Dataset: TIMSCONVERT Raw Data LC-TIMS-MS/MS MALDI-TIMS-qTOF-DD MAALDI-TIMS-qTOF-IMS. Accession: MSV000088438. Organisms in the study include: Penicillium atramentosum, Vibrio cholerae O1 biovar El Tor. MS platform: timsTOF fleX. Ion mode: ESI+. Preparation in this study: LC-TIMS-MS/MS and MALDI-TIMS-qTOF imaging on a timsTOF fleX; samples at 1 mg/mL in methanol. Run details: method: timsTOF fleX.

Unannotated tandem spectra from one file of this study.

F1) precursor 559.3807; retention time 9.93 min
• 204.890; 12
• 275.134; 14
• 325.164; 16
• 375.145; 13
• 375.148; 10
• 401.254; 7
• 424.242; 12
• 427.314; 6
• 449.223; 10
• 450.211; 17
• 467.231; 8
• 541.305; 6
• 543.332; 8
• 559.384; 1000
• 559.388; 445

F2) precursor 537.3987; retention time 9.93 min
• 99.049; 56
• 111.123; 46
• 177.115; 45
• 177.117; 90
• 211.208; 30
• 255.230; 251
• 255.233; 664
• 255.235; 1000
• 255.238; 201
• 255.240; 341
• 256.236; 102
• 256.238; 49
• 256.241; 318
• 257.239; 45
• 309.199; 32
• 324.148; 43
• 328.215; 26
• 387.310; 20
• 387.313; 39
• 431.344; 56
• 493.373; 34
• 504.297; 32
• 515.088; 32
• 537.400; 126
• 537.403; 128

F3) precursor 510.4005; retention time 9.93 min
• 95.087; 72
• 255.235; 1000
• 256.236; 160
• 257.244; 30
• 283.171; 27
• 389.303; 21
• 493.373; 288
• 493.380; 235
• 494.377; 77
• 494.388; 37
• 510.401; 166

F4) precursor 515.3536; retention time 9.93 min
• 255.235; 13
• 255.240; 9
• 293.112; 9
• 348.180; 8
• 367.141; 10
• 423.244; 12
• 460.394; 8
• 515.354; 345
• 515.357; 1000
• 515.361; 914

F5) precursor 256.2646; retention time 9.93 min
• 256.264; 273
• 256.266; 1000
• 256.269; 250

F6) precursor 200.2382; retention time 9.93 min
• 116.144; 50
• 116.146; 83
• 116.147; 42
• 200.239; 609
• 200.241; 1000

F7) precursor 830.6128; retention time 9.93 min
• 97.066; 155
• 99.081; 592
• 99.082; 1000
• 100.087; 143
• 101.096; 330
• 101.098; 172
• 115.075; 517
• 115.077; 134
• 117.079; 115
• 117.093; 263
• 133.083; 155
• 133.089; 116
• 136.112; 132
• 147.105; 156
• 161.121; 116
• 215.167; 147
• 276.191; 95
• 379.233; 97
• 432.803; 141
• 447.336; 101
• 483.319; 113
• 562.131; 195
• 563.424; 132
• 733.484; 120
• 830.611; 252
• 830.616; 481
• 830.620; 248
• 830.625; 838

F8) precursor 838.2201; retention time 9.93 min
• 101.061; 125
• 101.096; 1000
• 101.098; 412
• 101.101; 140
• 103.076; 196
• 103.078; 457
• 115.077; 167
• 133.087; 288
• 145.086; 134
• 145.123; 145
• 145.124; 599
• 145.126; 425
• 147.102; 149
• 147.103; 417
• 162.111; 134
• 172.112; 142
• 177.113; 276
• 177.117; 258
• 190.156; 151
• 247.193; 136
• 278.713; 136
• 513.866; 127
• 527.369; 149
• 569.389; 130
• 836.246; 269
• 836.250; 202
• 836.255; 209
• 836.588; 155

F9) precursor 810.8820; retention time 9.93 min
• 101.061; 285
• 101.096; 1000
• 101.098; 560
• 101.099; 329
• 102.069; 228
• 103.078; 549
• 103.081; 235
• 117.091; 366
• 117.098; 243
• 133.087; 579
• 133.089; 738
• 133.091; 354
• 145.123; 616
• 146.126; 238
• 147.102; 272
• 203.167; 446
• 243.179; 233
• 287.214; 277
• 300.725; 267
• 308.219; 228
• 329.745; 228
• 335.229; 252
• 365.236; 238
• 395.951; 250
• 424.799; 233
• 503.864; 329
• 756.851; 423
• 808.876; 228

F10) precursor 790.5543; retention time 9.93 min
• 101.096; 313
• 101.098; 971
• 103.075; 311
• 103.076; 345
• 103.078; 1000
• 124.084; 218
• 131.107; 364
• 131.111; 262
• 133.087; 379
• 133.089; 423
• 145.123; 396
• 145.124; 983
• 145.126; 445
• 147.105; 249
• 189.151; 328
• 203.181; 249
• 219.161; 242
• 249.172; 342
• 278.708; 220
• 280.698; 242
• 291.202; 325
• 299.728; 242
• 315.242; 240
• 324.230; 254
• 351.277; 259
• 402.781; 232
• 423.325; 267
• 589.427; 291

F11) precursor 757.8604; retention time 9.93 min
• 99.082; 198
• 101.058; 132
• 101.063; 231
• 101.096; 353
• 101.098; 442
• 101.099; 234
• 103.076; 330
• 103.078; 282
• 117.095; 258
• 129.090; 288
• 129.094; 158
• 131.109; 250
• 133.085; 195
• 133.087; 1000
• 133.089; 280
• 133.091; 174
• 145.123; 191
• 145.124; 809
• 145.126; 196
• 146.128; 188
• 147.103; 237
• 189.153; 138
• 301.224; 136
• 752.527; 403
• 754.509; 134
• 757.860; 395
• 757.864; 896
• 757.869; 788

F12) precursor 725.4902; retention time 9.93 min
• 101.096; 329
• 101.098; 595
• 102.103; 184
• 103.075; 378
• 103.076; 225
• 103.078; 375
• 129.094; 282
• 131.109; 188
• 133.085; 198
• 133.087; 1000
• 133.089; 235
• 145.124; 316
• 147.102; 306
• 147.105; 304
• 205.152; 172
• 294.881; 172
• 327.903; 172
• 329.745; 235
• 333.252; 196
• 359.245; 171
• 362.270; 171
• 367.274; 172
• 405.956; 172
• 455.326; 221
• 502.853; 189
• 552.391; 203
• 723.503; 194
• 723.848; 574

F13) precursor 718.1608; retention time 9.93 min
• 101.063; 183
• 101.096; 154
• 101.098; 164
• 103.076; 494
• 103.078; 1000
• 109.078; 286
• 131.107; 226
• 133.087; 484
• 133.089; 583
• 145.123; 159
• 145.126; 398
• 147.103; 247
• 147.105; 268
• 205.145; 224
• 233.176; 164
• 250.176; 169
• 325.717; 160
• 328.908; 164
• 336.732; 237
• 337.739; 156
• 354.918; 162
• 367.929; 157
• 457.304; 178
• 519.862; 165
• 593.085; 159
• 638.443; 165
• 714.968; 156
• 716.456; 157

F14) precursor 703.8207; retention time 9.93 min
• 101.060; 332
• 101.096; 498
• 101.098; 896
• 103.075; 264
• 103.078; 1000
• 133.087; 606
• 133.089; 517
• 145.124; 793
• 145.126; 486
• 147.103; 414
• 189.149; 269
• 281.180; 517
• 305.971; 252
• 346.737; 324
• 385.946; 312
• 397.940; 507
• 398.256; 358
• 400.963; 267
• 462.822; 293
• 496.586; 269
• 514.601; 252
• 615.388; 305
• 697.962; 264
• 701.741; 264
• 701.992; 252
• 702.210; 428
• 702.231; 435
• 702.239; 474

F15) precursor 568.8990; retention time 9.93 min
• 103.073; 296
• 103.075; 289
• 103.078; 622
• 117.055; 292
• 133.089; 1000
• 147.105; 511
• 155.102; 322
• 161.119; 296
• 191.127; 344
• 204.137; 389
• 241.175; 322
• 278.708; 418
• 294.216; 359
• 296.209; 292
• 300.202; 407
• 301.707; 437
• 320.214; 511
• 328.243; 352
• 329.894; 396
• 343.250; 311
• 359.248; 444
• 374.282; 367
• 379.765; 378
• 384.244; 407
• 396.778; 330
• 405.300; 556
• 456.334; 281
• 544.379; 326

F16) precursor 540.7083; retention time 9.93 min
• 99.082; 281
• 101.061; 469
• 101.098; 1000
• 133.089; 430
• 145.124; 905
• 171.120; 308
• 189.153; 293
• 203.163; 342
• 209.795; 290
• 215.149; 335
• 215.151; 302
• 228.179; 296
• 230.153; 274
• 239.808; 418
• 253.164; 314
• 266.186; 344
• 274.178; 424
• 292.884; 281
• 296.185; 378
• 297.192; 323
• 332.218; 305
• 339.233; 293
• 339.897; 277
• 353.223; 314
• 354.248; 351
• 483.278; 323
• 507.332; 281
• 536.020; 314

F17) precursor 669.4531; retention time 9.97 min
• 101.061; 359
• 101.096; 356
• 101.098; 435
• 101.099; 562
• 103.075; 212
• 103.078; 301
• 129.090; 196
• 129.094; 265
• 133.087; 262
• 133.089; 1000
• 134.093; 312
• 145.124; 200
• 147.102; 284
• 147.103; 430
• 189.151; 206
• 191.132; 191
• 203.167; 218
• 291.218; 211
• 322.735; 255
• 381.282; 186
• 430.787; 211
• 478.820; 184
• 615.761; 187
• 666.944; 186
• 667.454; 231
• 667.658; 214
• 667.793; 225
• 667.797; 219

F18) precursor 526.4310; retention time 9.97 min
• 97.105; 173
• 99.118; 235
• 133.091; 151
• 174.095; 228
• 177.117; 318
• 183.215; 114
• 184.215; 244
• 227.242; 102
• 239.155; 161
• 265.166; 114
• 283.179; 173
• 308.117; 154
• 322.128; 43
• 377.333; 142
• 379.171; 204
• 396.205; 130
• 401.194; 133
• 429.368; 231
• 447.376; 99
• 509.395; 302
• 509.405; 1000
• 509.409; 315
• 509.412; 867
• 509.416; 204
• 510.412; 694
• 526.430; 525
• 526.433; 235
• 526.437; 957

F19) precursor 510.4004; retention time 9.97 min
• 95.087; 94
• 109.101; 22
• 133.087; 44
• 255.235; 1000
• 256.238; 158
• 257.228; 22
• 299.261; 21
• 493.377; 433
• 493.384; 130
• 494.377; 86
• 510.404; 193

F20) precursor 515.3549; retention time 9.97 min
• 130.163; 15
• 349.240; 21
• 367.244; 9
• 370.172; 9
• 483.295; 20
• 515.354; 161
• 515.357; 939
• 515.361; 1000

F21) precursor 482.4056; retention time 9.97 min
• 131.073; 59
• 133.087; 110
• 133.089; 81
• 133.091; 67
• 169.201; 78
• 177.113; 252
• 177.117; 64
• 221.137; 70
• 240.158; 59
• 271.268; 122
• 279.191; 59
• 283.171; 78
• 283.179; 78
• 359.320; 65
• 377.330; 164
• 392.283; 70
• 421.363; 100
• 465.372; 145
• 465.378; 444
• 465.382; 679
• 465.385; 1000
• 465.389; 188
• 466.378; 70
• 466.385; 233
• 466.388; 142
• 467.385; 72
• 482.406; 112
• 482.410; 246

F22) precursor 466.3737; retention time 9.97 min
• 95.087; 57
• 95.088; 127
• 97.102; 68
• 105.069; 62
• 109.103; 64
• 133.103; 49
• 227.240; 48
• 239.152; 67
• 255.230; 131
• 255.233; 493
• 255.235; 1000
• 255.238; 253
• 255.864; 23
• 256.238; 263
• 256.241; 94
• 325.275; 34
• 421.357; 27
• 447.312; 51
• 449.343; 25
• 449.346; 70
• 449.350; 48
• 449.353; 37
• 449.357; 58
• 449.363; 83
• 450.349; 51
• 450.355; 108
• 466.374; 53
• 466.378; 154

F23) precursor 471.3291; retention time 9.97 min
• 133.067; 35
• 135.087; 18
• 179.080; 26
• 253.147; 28
• 324.188; 36
• 327.145; 23
• 471.326; 199
• 471.329; 382
• 471.332; 1000
• 471.336; 175

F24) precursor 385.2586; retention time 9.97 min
• 95.085; 235
• 111.044; 353
• 111.046; 294
• 116.066; 348
• 121.101; 643
• 121.104; 294
• 125.061; 299
• 149.098; 222
• 179.201; 50
• 194.923; 163
• 223.102; 109
• 223.172; 1000
• 223.175; 380
• 223.203; 339
• 224.179; 262
• 283.195; 285

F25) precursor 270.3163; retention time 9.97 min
• 186.224; 116
• 187.804; 17
• 270.314; 248
• 270.317; 917
• 270.319; 1000

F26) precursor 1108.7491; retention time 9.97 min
• 101.060; 270
• 101.096; 226
• 101.098; 1000
• 103.078; 242
• 115.080; 238
• 117.093; 369
• 117.095; 532
• 118.095; 310
• 129.092; 250
• 129.094; 322
• 129.096; 302
• 131.077; 222
• 133.083; 290
• 143.112; 218
• 145.124; 452
• 147.102; 373
• 147.107; 543
• 173.121; 282
• 175.137; 306
• 177.117; 230
• 186.125; 437
• 189.151; 413
• 203.163; 322
• 203.167; 286
• 235.164; 250
• 979.636; 214
• 1106.260; 543
• 1108.758; 226

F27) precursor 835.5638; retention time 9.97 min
• 99.084; 151
• 100.087; 171
• 101.098; 136
• 105.093; 181
• 133.087; 229
• 147.103; 171
• 157.124; 191
• 178.119; 186
• 189.151; 194
• 190.156; 186
• 201.154; 206
• 249.170; 178
• 249.175; 314
• 261.205; 141
• 278.695; 191
• 291.218; 194
• 300.722; 176
• 349.257; 146
• 366.763; 176
• 702.516; 151
• 713.152; 236
• 740.993; 214
• 832.653; 163
• 833.629; 161
• 833.647; 136
• 835.556; 234
• 835.569; 938
• 835.574; 1000

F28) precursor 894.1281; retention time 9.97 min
• 101.061; 207
• 101.063; 272
• 101.077; 121
• 101.096; 933
• 101.098; 606
• 102.098; 141
• 103.076; 334
• 117.091; 153
• 130.098; 146
• 131.109; 159
• 131.111; 228
• 132.110; 122
• 133.087; 175
• 133.089; 228
• 145.123; 1000
• 145.124; 644
• 145.126; 258
• 161.117; 126
• 161.119; 126
• 179.120; 312
• 203.167; 234
• 203.170; 137
• 573.400; 129
• 773.198; 162
• 894.121; 428
• 894.126; 284
• 894.131; 574
• 894.136; 490

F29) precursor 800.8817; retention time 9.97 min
• 99.081; 403
• 101.096; 434
• 101.098; 403
• 102.069; 482
• 133.087; 305
• 133.089; 832
• 145.126; 535
• 147.102; 1000
• 175.097; 314
• 192.136; 558
• 230.150; 319
• 272.198; 381
• 300.717; 522
• 307.729; 403
• 312.711; 310
• 321.229; 319
• 323.238; 420
• 328.246; 301
• 346.222; 420
• 350.259; 367
• 353.262; 363
• 425.304; 381
• 479.305; 438
• 548.883; 367
• 566.718; 363
• 567.392; 473
• 622.433; 310
• 683.476; 336

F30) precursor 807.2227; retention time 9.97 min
• 99.081; 183
• 101.060; 183
• 101.061; 298
• 101.096; 327
• 101.098; 1000
• 101.099; 287
• 103.076; 467
• 103.078; 223
• 109.073; 120
• 117.093; 235
• 131.109; 177
• 133.087; 536
• 133.089; 562
• 133.091; 332
• 145.124; 553
• 145.128; 210
• 147.103; 257
• 147.105; 182
• 151.086; 109
• 155.067; 107
• 177.111; 141
• 177.115; 108
• 249.172; 146
• 300.725; 185
• 459.655; 111
• 721.477; 131
• 807.219; 180
• 807.228; 311

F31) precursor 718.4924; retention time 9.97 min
• 95.050; 229
• 101.061; 1000
• 101.096; 893
• 101.098; 266
• 103.076; 956
• 103.078; 576
• 103.081; 289
• 116.086; 227
• 129.092; 373
• 129.094; 234
• 131.109; 244
• 133.089; 338
• 133.091; 442
• 145.123; 294
• 145.124; 852
• 145.126; 714
• 147.103; 630
• 177.117; 226
• 189.151; 352
• 191.129; 315
• 205.148; 318
• 268.183; 226
• 271.701; 274
• 331.213; 221
• 376.753; 224
• 390.027; 237
• 394.779; 292
• 555.120; 239

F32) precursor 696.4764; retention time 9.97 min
• 101.061; 563
• 101.096; 678
• 101.098; 883
• 101.099; 437
• 102.069; 632
• 117.093; 528
• 133.091; 439
• 133.092; 327
• 145.123; 398
• 145.124; 333
• 145.126; 320
• 147.102; 358
• 292.728; 287
• 357.262; 274
• 360.933; 343
• 363.911; 315
• 389.921; 279
• 417.312; 508
• 427.288; 264
• 458.335; 310
• 462.713; 431
• 689.487; 287
• 690.459; 274
• 690.808; 462
• 694.484; 307
• 694.488; 769
• 694.826; 995
• 696.476; 1000

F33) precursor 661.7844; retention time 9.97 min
• 101.061; 391
• 101.096; 208
• 101.098; 1000
• 103.075; 483
• 103.076; 808
• 103.078; 857
• 131.109; 224
• 133.087; 874
• 133.089; 832
• 145.123; 320
• 145.124; 983
• 145.126; 492
• 147.103; 265
• 147.105; 346
• 189.153; 264
• 197.151; 279
• 203.165; 196
• 203.167; 237
• 278.710; 337
• 285.719; 357
• 315.222; 192
• 322.735; 219
• 347.930; 232
• 357.262; 272
• 449.792; 188
• 484.352; 210
• 495.819; 187
• 659.943; 183

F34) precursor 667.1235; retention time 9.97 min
• 101.061; 274
• 101.096; 154
• 101.098; 1000
• 101.099; 150
• 103.075; 131
• 103.076; 531
• 103.078; 205
• 117.093; 165
• 131.095; 135
• 131.107; 221
• 133.087; 451
• 133.089; 263
• 133.091; 188
• 145.124; 875
• 147.105; 483
• 235.156; 148
• 423.796; 148
• 659.468; 135
• 659.801; 139
• 660.134; 146
• 665.141; 198
• 665.468; 143
• 665.472; 144
• 665.476; 268
• 665.480; 371
• 667.120; 131
• 667.124; 149
• 667.128; 385

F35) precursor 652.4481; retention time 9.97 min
• 101.098; 1000
• 103.075; 316
• 103.076; 307
• 131.109; 221
• 133.087; 418
• 133.089; 339
• 145.126; 374
• 161.119; 264
• 191.129; 377
• 285.716; 301
• 293.889; 180
• 323.232; 184
• 331.248; 181
• 349.240; 189
• 366.273; 186
• 387.783; 203
• 475.327; 189
• 564.392; 186
• 635.149; 221
• 650.462; 211
• 650.470; 299
• 650.792; 242
• 650.796; 502
• 650.800; 504
• 650.804; 235
• 652.446; 348
• 652.450; 404
• 652.454; 273

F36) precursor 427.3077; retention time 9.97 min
• 107.085; 9
• 119.087; 20
• 120.949; 12
• 185.156; 12
• 233.157; 14
• 283.195; 10
• 339.227; 15
• 339.233; 16
• 362.294; 6
• 365.275; 14
• 388.163; 11
• 410.310; 10
• 410.317; 12
• 411.319; 9
• 427.304; 688
• 427.307; 1000
• 427.311; 381

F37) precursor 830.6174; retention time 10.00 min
• 97.066; 66
• 99.081; 461
• 99.082; 692
• 100.085; 146
• 101.098; 125
• 102.098; 72
• 102.101; 64
• 115.075; 161
• 115.077; 259
• 115.079; 72
• 117.093; 186
• 129.092; 114
• 133.089; 92
• 141.092; 71
• 157.116; 86
• 157.120; 81
• 157.124; 139
• 157.126; 408
• 158.128; 89
• 158.130; 73
• 175.137; 85
• 447.332; 65
• 756.368; 75
• 830.611; 260
• 830.616; 405
• 830.620; 636
• 830.625; 1000
• 830.630; 494

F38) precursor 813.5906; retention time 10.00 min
• 99.082; 648
• 99.084; 693
• 115.075; 341
• 115.077; 184
• 117.091; 188
• 117.093; 145
• 117.095; 343
• 133.087; 169
• 157.122; 197
• 157.124; 1000
• 157.126; 914
• 157.128; 240
• 215.167; 397
• 233.176; 166
• 273.206; 188
• 273.208; 269
• 291.221; 231
• 292.211; 165
• 331.253; 136
• 331.256; 165
• 389.294; 165
• 505.365; 133
• 549.357; 175
• 813.584; 180
• 813.589; 368
• 813.593; 407
• 813.598; 301
• 813.602; 335

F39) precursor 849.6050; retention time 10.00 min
• 101.061; 274
• 101.095; 312
• 101.098; 265
• 101.099; 354
• 103.076; 754
• 103.078; 357
• 129.092; 291
• 131.075; 324
• 131.105; 286
• 133.085; 218
• 133.089; 584
• 135.104; 385
• 145.123; 542
• 145.124; 390
• 145.126; 239
• 147.103; 456
• 190.152; 270
• 190.154; 225
• 191.129; 258
• 203.181; 246
• 348.894; 262
• 395.784; 241
• 807.820; 246
• 849.596; 728
• 849.601; 988
• 849.606; 1000
• 849.610; 520
• 849.615; 797

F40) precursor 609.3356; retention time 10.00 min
• 103.076; 1000
• 133.087; 386
• 133.089; 315
• 145.124; 195
• 147.105; 218
• 177.115; 520
• 203.131; 260
• 205.145; 153
• 205.148; 162
• 205.150; 120
• 206.149; 257
• 211.144; 218
• 249.170; 221
• 278.199; 292
• 293.195; 211
• 320.219; 107
• 323.212; 97
• 329.742; 305
• 351.239; 224
• 364.744; 334
• 381.276; 166
• 439.297; 188
• 609.339; 185
• 609.343; 234

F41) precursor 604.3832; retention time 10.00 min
• 101.060; 289
• 101.098; 1000
• 101.099; 614
• 103.076; 312
• 103.078; 420
• 133.085; 348
• 133.087; 456
• 147.103; 533
• 147.105; 639
• 163.074; 262
• 163.076; 298
• 163.080; 321
• 177.127; 323
• 177.129; 440
• 177.132; 743
• 177.136; 316
• 191.132; 975
• 191.134; 302
• 235.159; 415
• 256.183; 271
• 263.168; 373
• 263.170; 262
• 288.198; 433
• 346.243; 266
• 531.299; 330
• 604.383; 388
• 604.387; 693
• 604.391; 467

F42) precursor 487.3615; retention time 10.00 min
• 101.025; 412
• 101.026; 254
• 109.105; 292
• 133.069; 250
• 151.074; 650
• 159.081; 300
• 161.066; 323
• 165.096; 346
• 179.074; 273
• 193.131; 281
• 197.082; 312
• 225.077; 304
• 235.171; 335
• 281.143; 512
• 281.151; 292
• 305.170; 250
• 345.173; 354
• 352.220; 281
• 355.210; 688
• 355.213; 369
• 355.216; 365
• 355.219; 504
• 355.222; 285
• 356.169; 373
• 397.153; 258
• 471.298; 308
• 487.361; 438
• 487.365; 1000

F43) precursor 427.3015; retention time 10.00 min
• 151.113; 77
• 200.160; 77
• 285.187; 10
• 427.301; 296
• 427.304; 145
• 427.307; 1000

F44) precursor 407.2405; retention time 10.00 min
• 100.079; 74
• 129.071; 89
• 276.210; 74
• 325.284; 64
• 326.276; 74
• 327.279; 67
• 407.237; 201
• 407.240; 312
• 407.243; 1000
• 407.246; 320

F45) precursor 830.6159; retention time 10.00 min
• 101.096; 133
• 104.080; 114
• 117.093; 204
• 133.089; 173
• 145.123; 149
• 145.124; 206
• 149.082; 156
• 157.120; 110
• 177.113; 200
• 177.115; 160
• 203.167; 234
• 242.180; 135
• 281.185; 173
• 296.171; 215
• 330.733; 156
• 365.756; 135
• 380.277; 110
• 388.284; 248
• 421.282; 198
• 440.799; 116
• 490.352; 118
• 535.021; 122
• 543.704; 131
• 585.386; 114
• 640.117; 189
• 755.990; 139
• 830.620; 722
• 830.625; 1000

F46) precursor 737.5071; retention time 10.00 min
• 101.061; 209
• 101.098; 1000
• 101.101; 393
• 101.106; 211
• 103.076; 457
• 104.080; 215
• 117.093; 298
• 133.087; 453
• 133.089; 818
• 133.091; 285
• 145.124; 391
• 145.126; 618
• 146.129; 219
• 147.103; 225
• 147.105; 240
• 203.163; 275
• 228.177; 242
• 264.199; 304
• 279.217; 219
• 307.726; 240
• 322.732; 211
• 326.208; 213
• 338.742; 225
• 396.294; 217
• 401.289; 397
• 416.283; 234
• 429.974; 209
• 660.471; 207

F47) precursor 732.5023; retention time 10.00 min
• 101.061; 178
• 101.096; 282
• 101.098; 1000
• 103.076; 551
• 103.078; 368
• 104.081; 144
• 115.077; 147
• 117.095; 169
• 129.092; 163
• 133.085; 263
• 133.087; 600
• 133.089; 316
• 145.123; 450
• 145.124; 501
• 147.105; 331
• 147.107; 144
• 191.132; 165
• 235.152; 158
• 281.689; 178
• 730.167; 255
• 730.483; 220
• 730.495; 384
• 730.500; 252
• 730.504; 365
• 730.513; 147
• 730.829; 504
• 730.833; 299
• 732.491; 284

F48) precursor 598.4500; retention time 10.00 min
• 111.121; 258
• 133.089; 309
• 223.161; 312
• 255.228; 228
• 255.230; 148
• 255.233; 258
• 255.235; 1000
• 255.238; 295
• 255.240; 282
• 256.236; 228
• 375.203; 201
• 388.269; 77
• 416.263; 164
• 447.265; 94
• 451.241; 168
• 505.269; 201
• 509.273; 208
• 523.331; 104
• 553.085; 77
• 581.420; 34
• 581.428; 201
• 581.439; 168
• 581.447; 87
• 581.470; 37
• 582.427; 262
• 598.450; 282
• 598.454; 121
• 598.458; 312

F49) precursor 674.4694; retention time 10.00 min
• 101.096; 904
• 101.099; 428
• 102.068; 313
• 131.107; 758
• 132.113; 321
• 133.087; 1000
• 133.089; 688
• 133.091; 482
• 145.124; 397
• 145.126; 532
• 147.103; 563
• 189.151; 518
• 233.178; 335
• 266.183; 284
• 285.716; 361
• 292.728; 327
• 293.198; 392
• 295.880; 290
• 307.745; 315
• 345.746; 299
• 361.934; 293
• 371.932; 465
• 382.925; 380
• 391.952; 330
• 408.280; 321
• 475.331; 397
• 507.851; 296
• 558.379; 310

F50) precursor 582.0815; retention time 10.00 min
• 101.063; 486
• 101.098; 616
• 101.101; 482
• 103.075; 598
• 103.078; 373
• 133.089; 427
• 133.091; 1000
• 145.123; 478
• 145.124; 870
• 145.126; 833
• 177.117; 822
• 203.165; 391
• 203.167; 609
• 204.153; 377
• 221.142; 493
• 226.171; 370
• 285.716; 442
• 291.218; 467
• 302.212; 460
• 302.226; 446
• 308.230; 493
• 314.740; 384
• 329.748; 373
• 343.183; 522
• 361.221; 398
• 381.282; 377
• 427.791; 373
• 456.989; 388

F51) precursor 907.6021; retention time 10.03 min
• 103.076; 300
• 113.065; 308
• 114.064; 488
• 117.093; 120
• 119.087; 264
• 173.135; 248
• 300.722; 268
• 755.378; 140
• 905.655; 116
• 907.592; 292
• 907.596; 1000
• 907.601; 200
• 907.606; 316
• 907.615; 280
